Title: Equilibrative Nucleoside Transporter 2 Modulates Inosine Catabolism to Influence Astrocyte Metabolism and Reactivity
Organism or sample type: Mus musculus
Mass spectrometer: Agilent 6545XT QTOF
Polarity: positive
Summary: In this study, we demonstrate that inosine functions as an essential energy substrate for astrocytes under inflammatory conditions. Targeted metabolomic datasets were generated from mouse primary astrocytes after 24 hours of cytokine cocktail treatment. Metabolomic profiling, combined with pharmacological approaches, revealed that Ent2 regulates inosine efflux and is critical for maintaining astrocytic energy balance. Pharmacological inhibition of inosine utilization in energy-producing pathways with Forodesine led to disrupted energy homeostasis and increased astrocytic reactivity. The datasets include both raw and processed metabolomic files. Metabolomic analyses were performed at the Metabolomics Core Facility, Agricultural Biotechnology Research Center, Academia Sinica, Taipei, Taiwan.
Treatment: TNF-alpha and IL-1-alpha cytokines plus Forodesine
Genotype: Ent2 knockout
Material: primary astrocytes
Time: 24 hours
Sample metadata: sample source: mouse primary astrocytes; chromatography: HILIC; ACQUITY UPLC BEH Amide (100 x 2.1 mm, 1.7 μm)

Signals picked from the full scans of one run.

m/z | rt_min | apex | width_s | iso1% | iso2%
716.433 | 1.38 | 3.7e3 | 5 | 59 | -
244.190 | 1.38 | 1.8e3 | 3 | - | -
226.180 | 1.39 | 1.1e4 | 3 | - | -
266.172 | 1.39 | 4.5e3 | 3 | 15 | -
203.139 | 1.39 | 1.6e3 | 4 | - | -
174.044 | 1.43 | 2.8e3 | 5 | - | -
386.084 | 1.44 | 1.6e4 | 4 | 12 | 6
102.012 | 1.44 | 5.0e3 | 5 | - | -
191.070 | 1.44 | 4.4e3 | 4 | - | -
181.109 | 1.44 | 3.4e3 | 6 | 10 | -
131.038 | 1.44 | 1.6e3 | 4 | - | -
257.971 | 1.45 | 4.5e3 | 3 | 10 | 11
314.993 | 1.46 | 1.4e4 | 4 | 9 | 8
346.035 | 1.46 | 1.3e4 | 4 | 10 | 9
368.016 | 1.46 | 6.8e3 | 3 | 11 | 12
122.071 | 1.46 | 2.0e3 | 6 | - | -
167.093 | 1.47 | 1.3e5 | 5 | 6 | -
81.045 | 1.47 | 7.2e3 | 6 | - | -
383.989 | 1.47 | 1.7e3 | 4 | - | -
139.097 | 1.48 | 4.6e3 | 6 | 10 | -
150.112 | 1.49 | 3.7e3 | 11 | 10 | -
132.012 | 1.51 | 3.3e3 | 8 | - | -
284.994 | 1.51 | 2.3e3 | 8 | - | -
300.968 | 1.53 | 1.6e3 | 8 | - | -
150.055 | 1.64 | 2.0e3 | 11 | - | -
126.055 | 1.66 | 1.9e3 | 8 | - | -
82.065 | 1.66 | 1.6e3 | 9 | - | -
143.082 | 1.68 | 1.5e4 | 7 | 6 | -
125.071 | 1.68 | 1.0e4 | 8 | 7 | -
108.044 | 1.68 | 1.7e3 | 8 | - | -
109.051 | 1.69 | 3.1e3 | 8 | - | -
136.063 | 1.70 | 6.2e5 | 8 | 4 | -
119.035 | 1.70 | 1.8e4 | 8 | 6 | -
144.927 | 1.70 | 2.3e3 | 19 | - | -
92.024 | 1.71 | 1.8e3 | 8 | - | -
260.186 | 1.73 | 2.4e3 | 10 | - | -
99.081 | 1.75 | 4.2e3 | 13 | 7 | -
58.065 | 1.75 | 3.5e3 | 12 | - | -
106.066 | 1.75 | 2.2e3 | 10 | - | -
116.107 | 1.77 | 6.8e3 | 12 | - | -
196.082 | 1.77 | 1.8e3 | 9 | - | -
128.953 | 1.78 | 2.9e3 | 16 | - | -
268.103 | 1.79 | 5.8e3 | 10 | 13 | -
152.070 | 1.80 | 7.6e3 | 11 | 8 | -
89.108 | 1.81 | 4.1e3 | 14 | - | -
224.128 | 1.82 | 3.4e3 | 18 | - | -
114.067 | 1.83 | 2.7e5 | 9 | 3 | -
215.223 | 1.83 | 1.5e4 | 5 | 8 | -
84.081 | 1.83 | 1.3e4 | 30 | 5 | -
112.112 | 1.83 | 4.7e3 | 5 | 10 | -
72.081 | 1.83 | 4.7e3 | 22 | 10 | -
112.051 | 1.83 | 3.1e3 | 10 | - | -
118.086 | 1.83 | 2.5e3 | 18 | - | -
227.186 | 1.83 | 1.8e3 | 14 | - | -
127.123 | 1.83 | 1.8e3 | 34 | - | -
146.165 | 1.83 | 2.3e4 | 6 | 7 | -
129.139 | 1.83 | 1.3e4 | 5 | 7 | -
203.223 | 1.83 | 1.0e4 | 5 | 10 | -
158.165 | 1.84 | 8.8e3 | 16 | 11 | -
121.040 | 1.84 | 6.2e3 | 10 | 7 | -
141.138 | 1.84 | 1.9e3 | 18 | - | -
159.028 | 1.85 | 9.3e3 | 4 | 6 | -
227.223 | 1.85 | 4.7e3 | 16 | 13 | -
226.082 | 1.85 | 1.5e3 | 9 | - | -
127.073 | 1.87 | 4.0e3 | 3 | - | -
59.060 | 1.87 | 1.7e3 | 11 | - | -
103.086 | 1.87 | 1.7e3 | 5 | - | -
154.134 | 1.88 | 5.7e3 | 4 | 9 | -
94.040 | 1.88 | 1.6e3 | 6 | - | -
137.046 | 1.88 | 4.3e5 | 4 | 4 | -
110.035 | 1.88 | 4.6e3 | 4 | - | -
246.170 | 1.88 | 3.0e3 | 4 | 14 | -
154.042 | 1.89 | 1.6e4 | 2 | 7 | 25
119.073 | 1.89 | 1.9e3 | 2 | - | -
149.024 | 1.89 | 1.7e3 | 2 | - | -
200.047 | 1.90 | 2.8e4 | 2 | 6 | 22
88.064 | 2.07 | 3.0e3 | 14 | - | -
177.043 | 2.08 | 5.8e3 | 14 | - | -
52.087 | 2.08 | 1.8e3 | 13 | - | -
179.040 | 2.08 | 5.3e3 | 14 | - | -
340.047 | 2.08 | 2.1e3 | 16 | - | -
232.043 | 2.08 | 1.9e3 | 15 | - | -
285.046 | 2.09 | 2.9e3 | 15 | - | -
105.090 | 2.09 | 2.4e3 | 14 | - | -
287.044 | 2.09 | 2.1e3 | 13 | - | -
338.050 | 2.10 | 2.3e3 | 16 | - | -
283.050 | 2.10 | 1.7e3 | 15 | - | -
83.911 | 2.12 | 1.6e3 | 24 | - | -
183.996 | 2.13 | 1.7e3 | 5 | - | -
181.999 | 2.13 | 1.6e3 | 6 | - | -
615.403 | 2.15 | 8.0e3 | 6 | 27 | 7
149.024 | 2.15 | 1.6e3 | 13 | - | -
160.042 | 2.18 | 3.9e3 | 5 | 9 | -
216.116 | 2.18 | 1.8e3 | 7 | - | -
73.011 | 2.18 | 1.5e3 | 4 | - | -
186.022 | 2.18 | 2.9e4 | 4 | 6 | 3
185.074 | 2.18 | 7.4e3 | 7 | 10 | 44
199.054 | 2.18 | 3.8e3 | 5 | 13 | -
58.995 | 2.18 | 3.7e3 | 5 | - | -
183.076 | 2.18 | 1.6e3 | 5 | - | -
